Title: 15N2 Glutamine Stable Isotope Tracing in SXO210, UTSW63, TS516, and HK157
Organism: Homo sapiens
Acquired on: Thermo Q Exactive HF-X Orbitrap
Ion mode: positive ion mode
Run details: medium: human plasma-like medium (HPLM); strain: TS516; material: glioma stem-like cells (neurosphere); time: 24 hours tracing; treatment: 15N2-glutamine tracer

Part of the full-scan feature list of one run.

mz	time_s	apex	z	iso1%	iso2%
837.529	66	7.4e6	1	43	12
376.258	66	2.8e6	-	-	-
813.681	66	1.5e6	-	-	-
358.367	66	1.5e6	-	-	-
770.568	66	7.5e5	-	-	-
398.398	66	6.9e5	1	30	-
118.065	66	6.5e5	-	-	-
393.284	66	6.4e5	-	-	-
242.210	66	5.0e5	-	-	-
259.245	66	5.0e5	-	-	-
678.478	66	4.9e5	-	-	-
158.153	67	2.7e6	1	8	-
679.435	67	2.4e6	-	-	-
454.387	67	1.3e6	1	32	-
370.367	67	9.4e5	1	28	-
356.351	67	7.1e5	-	-	-
452.372	67	6.2e5	-	-	-
428.363	70	6.5e5	-	-	-
330.335	71	1.1e6	1	31	-
342.335	71	9.5e5	-	-	-
428.372	74	4.8e6	1	24	4
426.357	75	3.2e7	1	21	-
130.159	75	1.4e6	-	-	-
109.101	75	1.3e6	-	-	-
705.588	75	9.3e5	-	-	-
171.148	75	7.0e5	-	-	-
172.132	76	1.3e6	-	-	-
400.341	77	1.7e7	1	21	2
122.096	77	2.1e6	1	5	-
327.380	77	8.7e5	1	12	-
290.268	78	1.7e7	1	11	-
398.325	78	8.0e6	-	-	-
424.340	78	1.9e6	-	-	-
246.151	78	6.9e5	1	12	-
326.377	82	3.5e6	-	-	-
298.346	83	3.7e6	1	17	-
360.361	83	3.3e6	1	23	5
443.231	83	9.4e5	-	-	-
368.424	83	5.4e5	1	28	-
388.253	83	5.3e5	1	19	-
84.081	84	5.1e5	-	-	-
230.247	85	5.5e5	1	25	-
344.227	86	6.4e5	-	-	-
399.328	87	1.7e6	-	-	-
331.258	87	6.5e5	-	-	-
300.200	87	5.7e5	1	19	-
283.174	87	5.7e5	1	16	-
522.353	87	5.6e5	-	-	-
114.091	90	9.0e6	-	-	-
274.273	91	2.7e6	1	14	-
239.148	91	1.3e6	1	16	-
373.313	91	1.2e6	-	-	-
256.174	91	5.1e5	-	-	-
332.330	92	1.2e7	1	19	2
114.091	93	3.7e7	1	4	-
372.310	94	6.5e6	-	-	-
371.297	94	5.0e5	-	-	-
496.338	95	1.3e6	-	-	-
195.122	97	3.7e6	1	6	-
75.055	97	2.4e6	-	-	-
83.060	97	2.1e6	1	4	-
370.294	98	2.4e6	-	-	-
254.210	98	6.7e5	1	16	-
172.096	99	1.0e6	-	-	-
138.091	101	2.2e6	1	9	-
270.314	101	1.6e6	-	-	-
357.087	101	1.1e6	1	14	-
373.061	101	1.1e6	1	17	-
331.204	102	8.9e6	1	11	3
160.042	102	8.0e6	1	4	2
176.070	102	4.2e6	1	6	-
335.105	102	4.0e6	1	15	3
114.037	102	7.1e5	-	-	-
282.278	103	6.9e5	1	22	-
141.113	106	1.2e6	-	-	-
112.112	109	6.8e5	-	-	-
151.096	110	1.7e6	-	-	-
132.101	110	7.6e5	-	-	-
344.278	110	6.6e5	1	22	-
173.078	110	5.8e5	-	-	-
168.122	110	5.2e5	-	-	-
226.180	111	3.3e7	1	9	1
244.190	111	1.8e7	1	9	-
198.185	111	3.9e6	1	9	-
180.174	111	2.0e6	1	11	-
208.169	111	1.0e6	1	12	-
163.147	111	7.5e5	-	-	-
266.172	113	5.2e6	1	9	-
282.145	113	1.2e6	1	15	8
75.055	116	3.2e6	-	-	-
212.094	117	3.2e6	-	-	-
230.174	117	6.7e5	-	-	-
304.299	118	3.9e7	1	21	2
89.071	118	3.7e6	-	-	-
212.164	118	1.6e6	-	-	-
206.138	119	4.2e6	1	6	-
275.195	119	9.9e5	1	11	-
123.055	122	1.8e8	1	6	-
80.049	122	1.2e6	-	-	-
124.052	122	6.7e5	-	-	-
298.096	124	1.2e6	1	12	4
123.055	125	9.3e7	-	-	-
75.055	136	3.8e6	-	-	-
88.075	137	1.4e6	-	-	-
212.095	144	3.2e6	-	-	-
393.172	147	8.7e6	1	15	-
89.071	147	1.5e6	-	-	-
141.113	148	1.8e6	-	-	-
130.159	155	1.7e6	-	-	-
141.113	166	2.0e6	-	-	-
83.060	166	1.9e6	-	-	-
212.095	167	3.7e6	-	-	-
130.159	167	2.0e6	-	-	-
88.076	167	1.4e6	-	-	-
171.149	169	5.4e5	-	-	-
170.081	172	3.8e6	1	5	-
75.055	174	2.6e6	-	-	-
141.113	174	2.1e6	-	-	-
355.062	174	5.5e5	1	16	-
83.060	175	1.9e6	-	-	-
130.159	176	1.9e6	-	-	-
75.055	178	3.2e6	-	-	-
231.062	178	2.4e6	-	-	-
118.086	178	1.0e6	-	-	-
88.076	181	1.6e6	-	-	-
212.095	185	4.2e6	-	-	-
75.055	185	3.2e6	-	-	-
171.149	185	5.1e5	-	-	-
75.055	187	2.9e6	-	-	-
75.055	189	3.1e6	-	-	-
141.113	192	2.5e6	-	-	-
83.060	192	2.5e6	-	-	-
130.159	192	2.0e6	-	-	-
231.062	193	2.8e6	1	5	-
112.112	193	7.5e5	-	-	-
212.095	194	4.6e6	-	-	-
88.076	194	1.7e6	1	3	-
198.079	194	5.5e5	-	-	-
75.055	196	3.3e6	-	-	-
134.081	201	6.2e5	-	-	-
75.055	202	3.2e6	-	-	-
89.071	206	1.7e6	-	-	-
88.076	206	1.5e6	-	-	-
75.055	208	3.0e6	-	-	-
75.055	209	3.2e6	-	-	-
141.113	209	2.3e6	-	-	-
75.055	212	3.3e6	-	-	-
83.060	212	1.9e6	-	-	-
89.071	212	1.5e6	-	-	-
141.113	217	2.7e6	-	-	-
89.071	217	1.7e6	-	-	-
171.149	217	5.4e5	-	-	-
75.055	219	3.4e6	-	-	-
75.055	221	3.5e6	1	1	-
118.122	222	1.7e6	-	-	-
141.113	223	2.5e6	-	-	-
118.122	227	4.6e6	-	-	-
86.096	228	1.1e6	-	-	-
114.091	229	7.3e5	-	-	-
89.071	230	1.8e6	-	-	-
75.055	236	2.7e6	-	-	-
118.122	239	1.9e7	-	-	-
75.055	240	2.6e6	-	-	-
118.122	242	2.4e7	1	0	-
86.096	244	4.8e6	1	4	-
75.055	244	2.9e6	-	-	-
89.071	244	1.9e6	-	-	-
119.126	244	1.5e6	1	2	-
101.071	248	6.9e5	-	-	-
246.170	249	1.3e7	1	10	-
86.096	249	3.1e6	-	-	-
230.247	251	8.6e5	-	-	-
89.071	255	1.6e6	-	-	-
170.128	255	5.0e5	-	-	-
136.062	257	2.1e6	-	-	-
75.055	258	2.4e6	-	-	-
268.103	265	4.1e7	1	10	-
134.117	265	5.5e6	1	3	-
170.128	265	5.8e5	-	-	-
136.062	267	1.1e7	1	2	-
114.066	270	7.1e6	-	-	-
210.109	271	1.1e6	1	8	-
170.117	271	7.9e5	-	-	-
232.154	272	4.3e7	1	10	-
85.028	272	7.5e5	-	-	-
148.042	272	5.5e5	-	-	-
136.048	276	1.9e6	-	-	-
227.124	276	1.8e6	1	7	-
114.066	277	6.5e7	1	4	-
152.022	277	1.4e6	-	-	-
102.127	278	1.9e6	-	-	-
75.055	282	1.5e6	-	-	-
253.043	282	6.9e5	-	-	-
102.128	283	1.9e6	-	-	-
88.075	283	5.7e5	-	-	-
222.115	284	1.4e7	1	6	2
137.046	284	6.4e6	-	-	-
260.071	284	2.2e6	1	7	4
244.097	284	2.0e6	1	6	2
126.066	284	1.5e6	1	3	-
269.017	284	1.2e6	1	8	6
141.113	285	1.1e6	-	-	-
89.071	286	1.2e6	-	-	-
102.128	287	1.9e6	-	-	-
291.048	289	6.5e6	1	6	3
130.159	289	4.9e6	-	-	-
275.074	289	3.3e6	1	6	-
83.060	291	1.5e6	-	-	-
130.159	293	5.8e6	1	5	-
250.050	293	6.1e5	-	-	-
159.027	295	4.4e6	1	3	-
137.046	296	1.4e7	1	3	-
146.027	297	5.3e6	1	2	2
175.001	297	4.2e6	1	2	3
189.073	298	1.3e6	-	-	-
89.071	298	1.2e6	-	-	-
137.046	299	1.3e7	1	3	-
118.086	299	2.2e6	-	-	-
218.138	300	6.7e6	1	6	-
234.076	300	5.7e5	-	-	-
102.128	302	2.3e6	1	4	-
75.055	302	1.0e6	-	-	-
128.953	302	6.1e5	-	-	-
88.075	302	5.7e5	-	-	-
170.128	303	1.6e6	-	-	-
271.074	303	8.8e5	1	9	3
198.159	309	5.2e5	1	9	-
112.050	310	3.8e6	-	-	-
83.060	310	1.5e6	-	-	-
118.122	310	1.1e6	1	4	-
263.109	310	8.5e5	1	7	-
102.128	311	2.0e6	-	-	-
128.953	312	9.2e5	-	-	-
160.901	312	9.0e5	-	-	-
171.148	312	7.3e5	-	-	-
104.992	314	5.2e5	-	-	-
112.050	316	3.3e7	1	3	-
228.097	317	1.9e6	1	6	-
455.186	317	9.9e5	1	17	4
266.053	318	3.5e6	1	6	4
250.079	318	3.2e6	1	6	-
112.050	319	3.3e7	1	3	-
118.086	320	2.4e6	-	-	-
157.133	321	4.0e6	1	5	-
88.112	321	2.4e6	1	3	-
146.117	324	3.1e6	1	3	-
88.112	324	2.8e6	1	3	-
128.953	324	1.4e6	-	-	-
160.901	324	1.3e6	-	-	-
120.080	325	9.4e5	-	-	-
165.050	327	4.9e5	-	-	-
103.054	328	1.1e6	-	-	-
104.992	330	1.0e6	-	-	-
111.091	330	8.8e5	1	7	-
120.081	331	1.4e7	1	6	-
210.049	331	1.0e6	1	7	-
226.023	331	5.9e5	1	8	-
166.086	332	2.4e7	1	7	-
118.086	332	7.7e6	-	-	-
120.081	333	1.5e7	1	6	-
170.128	334	9.9e6	1	4	-
132.102	334	4.6e6	-	-	-
205.126	334	3.0e6	-	-	-
83.060	334	1.3e6	-	-	-
86.096	337	6.5e6	-	-	-
152.056	337	2.2e6	-	-	-
204.123	338	7.1e7	1	7	-
85.028	338	1.4e6	-	-	-
137.045	338	1.1e6	-	-	-
307.042	338	9.9e5	1	13	-
118.083	338	8.5e5	-	-	-
291.069	338	7.4e5	1	8	-
118.086	340	1.3e8	1	0	-
132.102	340	2.7e7	1	4	-
156.042	340	1.1e7	1	2	6
119.089	340	5.9e6	1	4	-
140.068	340	3.3e6	1	4	-
176.139	340	2.2e6	1	5	-
290.085	340	1.2e6	1	11	-
268.103	340	5.0e5	-	-	-
152.056	341	4.3e6	1	3	-
306.058	341	1.6e6	1	13	9
74.096	342	2.5e6	1	3	-
220.117	344	4.2e6	1	5	-
242.099	344	1.4e6	1	6	-
118.086	345	3.0e7	1	0	-
74.096	346	2.7e6	-	-	-
144.927	347	2.4e6	-	-	-
128.953	347	1.5e6	-	-	-
104.992	348	1.3e6	-	-	-
160.901	348	1.2e6	-	-	-
83.060	348	1.0e6	-	-	-
86.096	349	3.0e6	-	-	-
139.914	352	6.3e5	-	-	-
248.148	354	1.4e6	1	8	-
107.967	354	1.3e6	-	-	-
123.940	354	7.8e5	-	-	-
86.096	356	3.4e6	1	4	-
112.050	359	3.3e6	-	-	-
83.060	360	9.5e5	-	-	-
144.927	361	2.6e6	-	-	-
266.074	362	1.7e6	1	6	-
244.092	362	1.2e6	1	6	-
112.050	363	4.9e6	1	2	-
152.056	363	2.9e6	-	-	-
282.047	363	9.8e5	1	6	4
118.122	365	1.2e6	-	-	-
188.070	367	6.7e6	1	7	-
152.056	367	5.2e6	1	3	-
205.097	367	5.2e6	1	7	-
174.038	367	1.9e6	1	3	-
249.060	367	6.0e5	1	12	-
190.012	368	3.8e6	1	3	4
135.002	369	6.2e5	-	-	-
150.058	370	4.3e6	1	3	2
133.031	370	6.4e5	-	-	-
140.002	370	5.7e5	-	-	-
118.122	372	1.1e7	-	-	-
128.953	373	1.9e6	-	-	-
78.956	375	5.8e5	-	-	-
83.060	376	1.0e6	-	-	-
144.927	377	3.5e6	1	1	3
181.028	377	2.3e6	-	-	-
128.953	377	2.3e6	-	-	-
160.901	377	1.9e6	-	-	-
100.112	377	9.4e5	-	-	-
118.122	379	3.0e7	1	6	-
104.992	379	1.6e6	-	-	-
165.050	380	1.6e6	-	-	-
140.001	380	7.4e5	-	-	-
78.955	381	5.3e5	-	-	-
116.070	382	1.2e6	-	-	-
118.122	384	2.0e7	1	0	-
160.034	387	9.6e5	-	-	-
152.056	387	7.7e5	-	-	-
72.081	388	2.7e6	-	-	-
116.070	389	1.7e8	1	0	-
322.053	389	4.1e6	1	7	6
306.079	389	9.0e5	1	8	-
116.070	390	1.8e8	1	0	-
250.050	390	3.4e6	1	5	3
70.065	390	1.0e6	1	9	-
154.026	390	7.0e5	-	-	-
176.008	390	6.2e5	-	-	-
116.070	391	1.8e8	1	0	-
118.086	393	1.6e7	1	2	-
117.074	393	9.4e6	1	1	-
116.071	394	8.2e7	1	0	-
83.060	396	1.1e6	-	-	-
72.081	396	6.6e5	-	-	-
89.071	397	8.6e5	-	-	-
239.106	401	2.5e7	1	5	2
261.087	401	7.2e6	1	5	2
277.061	401	4.6e6	1	5	3
299.043	401	2.3e6	1	4	5
283.069	401	2.1e6	1	7	3
297.158	401	1.6e6	1	6	3
157.133	401	1.2e6	1	7	-
104.992	404	1.4e6	-	-	-
144.927	405	2.3e6	-	-	-
128.953	405	1.7e6	-	-	-
170.128	405	1.5e6	1	7	-
88.112	405	8.1e5	-	-	-
140.001	405	7.5e5	1	5	-
165.050	406	1.8e6	1	8	9
162.117	406	1.2e6	-	-	-
160.901	408	1.8e6	-	-	-
162.112	409	1.5e8	1	5	-
102.091	409	6.3e5	-	-	-
83.060	410	1.1e6	-	-	-
146.117	412	6.5e5	-	-	-
162.151	412	5.3e5	-	-	-
182.081	413	8.4e6	1	5	-
226.044	413	6.0e5	1	11	-
136.075	415	1.8e6	1	5	-
165.054	415	1.3e6	1	9	-
123.044	415	5.6e5	1	9	-
104.070	423	2.8e6	1	3	-
171.148	423	4.9e5	-	-	-
118.086	424	2.1e6	-	-	-
83.060	424	1.0e6	-	-	-
104.070	426	2.9e6	1	2	-
198.974	426	8.2e5	1	2	1
155.010	426	6.1e5	-	-	-
214.947	426	5.3e5	-	-	-
100.112	428	9.1e5	-	-	-
100.112	431	1.1e7	1	4	-
198.089	432	8.1e7	1	6	1
220.070	432	4.4e6	1	4	-
236.044	432	1.9e6	1	5	5
256.141	432	1.2e6	1	7	19
242.052	432	9.0e5	1	5	-
257.137	433	5.3e6	1	4	-
258.026	433	7.8e5	1	5	8
100.112	435	1.0e7	1	4	-
198.091	435	7.6e5	-	-	-
74.096	436	1.0e6	-	-	-
132.076	438	5.6e5	-	-	-
96.922	439	5.6e5	-	-	-
112.895	439	5.0e5	-	-	-
